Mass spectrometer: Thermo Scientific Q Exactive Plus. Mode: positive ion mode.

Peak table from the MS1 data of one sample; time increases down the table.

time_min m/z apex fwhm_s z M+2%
4.09 449.1874 1.9e6 5 1 3
4.11 318.1657 7.3e5 8 1 -
4.15 304.1500 1.7e6 6 1 -
4.15 291.0861 1.4e6 37 1 -
4.15 453.1385 1.2e6 4 1 -
4.18 364.1532 5.5e5 4 1 -
4.20 334.1605 5.0e5 4 1 -
4.25 353.6841 5.6e5 4 2 -
4.25 362.1554 5.2e5 8 1 -
4.26 388.1234 1.0e6 4 1 -
4.26 120.0443 6.7e5 5 - -
4.28 253.1183 1.4e6 5 1 -
4.28 331.1973 5.3e5 4 - -
4.29 371.0428 5.0e5 43 - -
4.30 375.1871 1.2e6 6 1 -
4.30 274.1759 5.0e5 4 - -
4.33 318.1658 7.7e5 8 - -
4.34 280.1290 2.8e6 4 1 -
4.36 330.2019 1.0e6 6 1 -
4.36 312.1650 6.1e5 10 1 -
4.37 247.1287 4.3e6 5 1 -
4.37 474.1724 7.5e5 4 1 -
4.37 461.3328 6.4e5 5 1 -
4.41 86.0964 9.5e5 15 - -
4.41 267.1701 9.3e5 3 - -
4.42 334.1394 2.1e6 4 1 -
4.42 294.1445 1.1e6 4 1 -
4.44 229.1185 1.4e6 5 1 -
4.44 348.1762 6.0e5 10 1 -
4.45 261.1443 1.8e6 4 1 -
4.45 364.1532 1.6e6 5 1 -
4.45 120.0806 7.5e5 6 - -
4.45 133.0858 7.0e5 6 - -
4.45 166.0862 6.1e5 8 1 -
4.45 282.1909 4.9e5 6 - -
4.46 490.2290 1.7e6 4 1 -
4.46 261.1309 1.4e6 4 1 -
4.46 376.1710 1.2e6 8 1 -
4.48 409.1864 2.3e6 3 1 -
4.48 146.0599 1.6e6 5 1 -
4.48 159.0916 1.5e6 5 - -
4.48 118.0649 9.6e5 6 - -
4.48 144.0807 8.7e5 6 1 -
4.48 132.0806 7.8e5 6 - -
4.48 130.0649 5.5e5 6 - -
4.48 206.0948 4.8e5 5 - -
4.52 275.1099 2.2e6 5 1 -
4.53 332.1812 1.2e6 5 1 -
4.53 235.1175 5.3e5 4 - -
4.56 116.0704 1.5e6 25 1 -
4.56 237.1233 1.4e6 5 1 -
4.56 295.1651 8.4e5 4 1 -
4.56 86.0965 7.2e5 45 - -
4.57 286.1759 6.1e5 7 1 -
4.57 390.1867 4.8e5 4 1 -
4.58 267.1338 1.6e6 4 1 -
4.58 263.1424 1.2e6 4 1 -
4.60 312.1650 2.0e6 4 1 -
4.61 284.1338 2.4e6 4 1 -
4.61 289.0892 1.7e6 4 1 -
4.61 267.1074 5.8e5 4 - -
4.62 209.1383 3.2e6 7 1 -
4.62 254.1961 1.9e6 7 1 -
4.63 316.1965 1.4e6 11 1 -
4.67 453.1387 6.8e5 4 1 -
4.68 261.1445 3.8e6 4 1 5
4.68 262.1187 2.6e6 5 1 -
4.68 289.0707 9.5e5 4 1 -
4.69 229.1186 5.6e5 5 1 -
4.71 277.1184 1.2e6 4 1 -
4.71 424.1813 8.3e5 4 - -
4.71 390.1869 5.2e5 3 - -
4.74 314.2072 7.3e5 4 1 -
4.77 344.1815 8.1e5 4 1 -
4.77 240.1524 5.4e5 4 2 -
4.78 579.1493 1.4e6 4 1 7
4.82 362.6788 5.7e5 4 2 -
4.86 138.0549 8.0e5 6 1 -
4.86 211.1076 7.8e5 4 1 -
4.86 307.0810 7.5e5 4 1 -
4.87 263.1425 7.3e5 3 1 -
4.87 459.2442 6.0e5 4 1 -
4.89 409.1713 1.1e6 4 1 -
4.90 589.2499 5.2e5 3 - -
4.90 107.0490 5.1e5 3 - -
4.91 374.2282 5.1e5 4 - -
4.92 281.1132 4.1e6 4 1 -
4.92 265.1434 6.9e5 4 - -
4.92 207.1015 6.5e5 4 - -
4.94 279.1438 2.1e6 4 1 -
4.96 352.1502 7.1e5 5 1 -
4.97 282.0972 6.5e5 3 - -
4.99 295.1651 1.3e6 4 1 -
4.99 286.1759 6.8e5 9 1 -
5.01 357.1765 3.7e6 4 1 -
5.01 382.1604 5.5e5 4 1 -
5.02 144.0807 2.7e6 6 - -
5.02 88.0757 2.7e6 57 - -
5.02 223.1175 2.4e6 5 1 -
5.02 268.1753 1.1e6 15 1 -
5.02 240.1440 7.8e5 5 1 -
5.03 305.1567 1.5e6 5 1 -
5.03 579.1489 8.3e5 5 1 -
5.03 89.0597 6.4e5 10 - -
5.05 346.1969 1.0e6 4 1 -
5.06 486.2187 1.5e6 5 1 -
5.07 161.1073 1.6e6 4 1 -
5.08 316.1026 1.2e6 4 1 -
5.08 453.1382 7.6e5 3 1 -
5.08 470.1649 7.5e5 3 1 -
5.12 319.1362 2.0e6 3 1 -
5.12 360.2224 1.5e6 10 1 -
5.12 120.0806 4.9e5 6 - -
5.13 295.1288 2.9e6 3 1 -
5.13 312.1651 7.5e5 4 1 23
5.19 292.1288 9.3e5 4 1 -
5.21 342.1755 2.1e6 3 1 -
5.21 139.0387 1.0e6 5 1 -
5.22 328.1599 3.8e6 4 1 2
5.22 356.1912 2.8e6 4 1 -
5.22 333.1153 2.5e6 3 1 -
5.22 346.1970 7.1e5 5 - -
5.22 311.1334 5.4e5 4 - -
5.23 298.2223 2.9e6 6 1 -
5.23 270.1909 2.2e6 6 1 -
5.23 209.1171 8.4e5 6 - -
5.23 486.2190 6.5e5 4 1 -
5.23 261.0869 6.3e5 4 - -
5.25 115.0946 2.8e6 50 - -
5.25 319.1401 6.5e5 4 - -
5.26 357.1766 1.5e6 4 1 -
5.27 345.2133 5.6e5 5 - -
5.29 263.1026 1.4e6 4 1 -
5.30 269.1131 6.7e5 4 - -
5.31 262.1186 1.5e6 4 1 -
5.34 409.1715 1.0e6 3 1 -
5.34 288.1916 7.7e5 4 1 -
5.36 378.2020 3.0e6 5 1 3
5.38 295.1651 2.2e6 4 1 -
5.38 306.1447 5.9e5 4 1 -
5.38 217.0972 5.5e5 4 1 -
5.42 323.1698 1.3e6 4 1 -
5.42 332.2176 4.7e5 5 - -
5.47 223.1539 5.0e5 13 1 -
5.48 320.1239 2.0e6 6 1 -
5.48 349.1829 1.7e6 4 1 27
5.48 89.0598 5.9e5 10 - -
5.50 334.1394 1.5e6 4 1 -
5.51 209.1171 2.2e6 5 1 -
5.51 406.2066 1.4e6 6 1 -
5.51 350.6788 1.2e6 3 2 -
5.51 401.2027 9.1e5 8 1 -
5.51 700.3503 6.4e5 3 1 -
5.51 261.0869 6.2e5 4 - -
5.51 307.0923 5.3e5 5 1 -
5.52 404.2487 1.3e6 8 1 4
5.52 345.2137 7.2e5 6 1 -
5.56 255.1339 1.1e6 4 1 -
5.59 363.1622 1.1e6 5 1 -
5.62 265.1182 9.5e5 4 1 -
5.62 328.2229 7.9e5 5 1 -
5.66 231.1128 1.4e6 4 1 -
5.67 312.2015 1.6e6 12 1 -
5.68 284.1703 3.5e6 4 1 -
5.68 267.1438 1.7e6 4 1 -
5.69 372.1863 2.9e6 3 1 -
5.69 400.2175 1.1e6 4 1 -
5.69 377.1417 6.9e5 3 1 -
5.69 302.2074 6.3e5 5 1 -
5.69 153.1274 5.8e5 8 1 -
5.70 88.0757 2.8e6 60 - -
5.70 86.0964 1.0e6 10 - -
5.73 297.1907 2.6e6 5 1 -
5.73 342.2486 1.9e6 6 1 -
5.73 371.0430 5.4e5 3 - -
5.78 243.1340 6.1e5 4 1 -
5.79 346.1971 1.4e6 4 1 -
5.79 595.1653 7.9e5 15 1 -
5.82 411.1621 1.5e6 4 1 -
5.82 209.1172 1.4e6 4 1 -
5.82 367.1961 1.2e6 4 1 -
5.82 434.2383 1.1e6 4 1 -
5.82 432.2225 4.7e5 4 1 -
5.84 193.1433 8.2e5 5 1 -
5.84 328.1965 7.7e5 9 - -
5.86 393.2089 1.4e6 4 1 -
5.87 448.2749 1.2e6 9 1 4
5.88 643.1496 1.3e6 3 1 -
5.88 349.0915 5.4e5 4 1 -
5.89 328.2228 1.9e6 4 1 -
5.91 139.0388 1.3e6 3 - -
5.91 360.2127 9.1e5 7 1 -
5.93 304.1654 2.9e6 4 1 -
5.95 416.2122 2.5e6 9 1 3
5.95 444.2436 9.0e5 7 1 -
5.95 325.1392 8.9e5 3 1 -
5.98 430.2643 4.3e6 4 1 5
5.98 407.1884 8.9e5 4 1 -
5.99 207.1380 2.2e6 4 1 -
5.99 269.1746 1.0e6 4 1 -
